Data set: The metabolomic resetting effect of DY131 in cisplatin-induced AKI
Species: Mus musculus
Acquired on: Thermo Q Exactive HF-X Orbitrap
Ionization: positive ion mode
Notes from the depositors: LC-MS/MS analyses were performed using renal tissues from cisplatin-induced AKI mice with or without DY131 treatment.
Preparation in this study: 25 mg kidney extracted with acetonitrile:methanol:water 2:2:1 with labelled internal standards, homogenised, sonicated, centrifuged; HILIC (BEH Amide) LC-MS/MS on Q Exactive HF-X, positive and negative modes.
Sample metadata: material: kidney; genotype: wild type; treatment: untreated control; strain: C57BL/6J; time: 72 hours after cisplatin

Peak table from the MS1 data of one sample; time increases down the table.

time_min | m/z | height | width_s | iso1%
2.56 | 185.1 | 4.6e4 | 17 | -
2.56 | 249.0 | 4.3e4 | 4 | -
2.58 | 97.0 | 3.1e5 | 14 | -
2.58 | 129.1 | 3.1e5 | 24 | -
2.58 | 99.1 | 2.8e5 | 69 | -
2.58 | 151.1 | 2.1e5 | 4 | -
2.58 | 340.1 | 2.0e5 | 6 | -
2.58 | 200.0 | 1.3e5 | 22 | -
2.58 | 283.1 | 1.3e5 | 5 | -
2.58 | 116.1 | 8.5e4 | 15 | -
2.58 | 141.1 | 7.8e4 | 27 | -
2.58 | 220.1 | 7.2e4 | 25 | -
2.58 | 284.1 | 5.0e4 | 20 | -
2.58 | 419.3 | 4.6e4 | 8 | -
2.59 | 169.1 | 2.6e5 | 25 | -
2.59 | 154.1 | 1.7e5 | 8 | -
2.59 | 155.1 | 6.6e4 | 24 | -
2.59 | 623.5 | 5.6e4 | 6 | -
2.59 | 238.1 | 5.5e4 | 27 | -
2.59 | 574.3 | 4.4e4 | 4 | -
2.59 | 195.1 | 4.2e4 | 22 | -
2.61 | 862.6 | 1.6e5 | 5 | 68
2.61 | 325.1 | 5.7e4 | 7 | -
2.61 | 149.1 | 4.3e4 | 19 | -
2.62 | 368.4 | 2.6e5 | 6 | -
2.62 | 290.1 | 1.6e5 | 8 | -
2.62 | 390.3 | 1.2e5 | 8 | -
2.62 | 182.0 | 7.4e4 | 18 | -
2.64 | 557.3 | 1.1e5 | 11 | -
2.65 | 366.3 | 3.1e5 | 7 | 27
2.65 | 336.1 | 2.7e5 | 4 | -
2.65 | 193.1 | 2.7e5 | 10 | -
2.65 | 89.1 | 1.3e5 | 18 | -
2.67 | 342.3 | 2.2e5 | 5 | -
2.70 | 508.3 | 2.1e5 | 5 | -
2.73 | 86.1 | 1.6e5 | 10 | -
2.74 | 147.0 | 3.1e5 | 4 | -
2.74 | 583.5 | 1.6e5 | 6 | -
2.79 | 91.0 | 1.3e5 | 10 | -
2.85 | 74.1 | 1.2e5 | 7 | -
